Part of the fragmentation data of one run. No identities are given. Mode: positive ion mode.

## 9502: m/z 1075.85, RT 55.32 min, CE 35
734.0568 [100]
844.6676 [17]
864.6149 [51]
1034.4734 [23]

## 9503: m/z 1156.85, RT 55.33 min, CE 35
551.5219 [22]
748.1426 [19]
921.6119 [27]
1022.7982 [92]
1043.0632 [54]
1045.7869 [13]
1121.8007 [96]
1128.6176 [100]
1138.3795 [29]

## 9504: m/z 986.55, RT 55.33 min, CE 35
753.9343 [22]
792.4390 [39]
826.0081 [29]
828.5306 [30]
898.5081 [25]
917.4492 [29]
921.0436 [22]
929.6501 [36]
935.8312 [26]
944.7688 [85]
957.0188 [37]
963.0508 [20]
965.7905 [66]
966.6440 [100]

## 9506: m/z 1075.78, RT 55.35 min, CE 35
371.4044 [5]
485.3531 [7]
576.2975 [6]
792.1397 [27]
825.8175 [36]
896.5664 [12]
899.7185 [4]
912.3998 [18]
956.4000 [14]
1022.3553 [7]
1023.7344 [38]
1042.3499 [100]
1050.6520 [13]
1057.0634 [9]

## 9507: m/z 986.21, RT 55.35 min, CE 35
604.4100 [35]
754.1794 [37]
879.2941 [39]
900.8107 [35]
903.2155 [40]
917.8502 [96]
936.6587 [43]
937.6682 [43]
950.1130 [41]
962.6042 [59]
965.5752 [100]
969.4122 [45]
970.3804 [80]
971.1357 [37]

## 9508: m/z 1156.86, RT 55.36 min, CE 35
360.2086 [28]
640.9266 [20]
654.2766 [22]
718.8822 [12]
774.0734 [14]
795.6253 [22]
832.4186 [16]
965.9929 [34]
983.0385 [57]
1022.2806 [50]
1028.1688 [100]
1031.9193 [18]
1098.0748 [41]
1109.3293 [35]

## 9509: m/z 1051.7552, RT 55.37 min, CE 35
305.9514 [12]
636.4973 [10]
939.6759 [31]
946.2650 [100]
1033.4713 [9]

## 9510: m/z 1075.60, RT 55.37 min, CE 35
743.1887 [86]
912.6012 [100]
970.6555 [79]
1021.5596 [56]
1032.8821 [65]

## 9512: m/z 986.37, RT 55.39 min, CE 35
742.6547 [38]
848.9441 [66]
851.0842 [27]
868.0177 [23]
870.2583 [42]
900.2917 [30]
919.5587 [62]
927.0276 [37]
937.3149 [29]
942.5964 [24]
945.2699 [25]
958.0983 [66]
969.7518 [100]
972.3534 [32]

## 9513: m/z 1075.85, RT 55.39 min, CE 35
559.4121 [34]
625.6370 [30]
715.7310 [10]
830.8496 [10]
863.1729 [55]
898.6930 [50]
933.4650 [37]
1000.5576 [26]
1015.3884 [100]
1043.5315 [26]

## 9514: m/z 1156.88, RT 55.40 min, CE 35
796.6743 [62]
815.0051 [51]
902.3063 [32]
983.6747 [81]
1036.6028 [85]
1116.7305 [100]

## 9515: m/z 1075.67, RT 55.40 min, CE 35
594.1360 [11]
720.6570 [44]
736.9293 [100]
977.0623 [53]
1027.6168 [20]
1057.3418 [86]

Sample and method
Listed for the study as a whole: food metagenome, blank sample
Instrument: LTQ-FT (Thermo Fisher Scientific)
Sample: food: Liquid milk; organism: food metagenome
Study: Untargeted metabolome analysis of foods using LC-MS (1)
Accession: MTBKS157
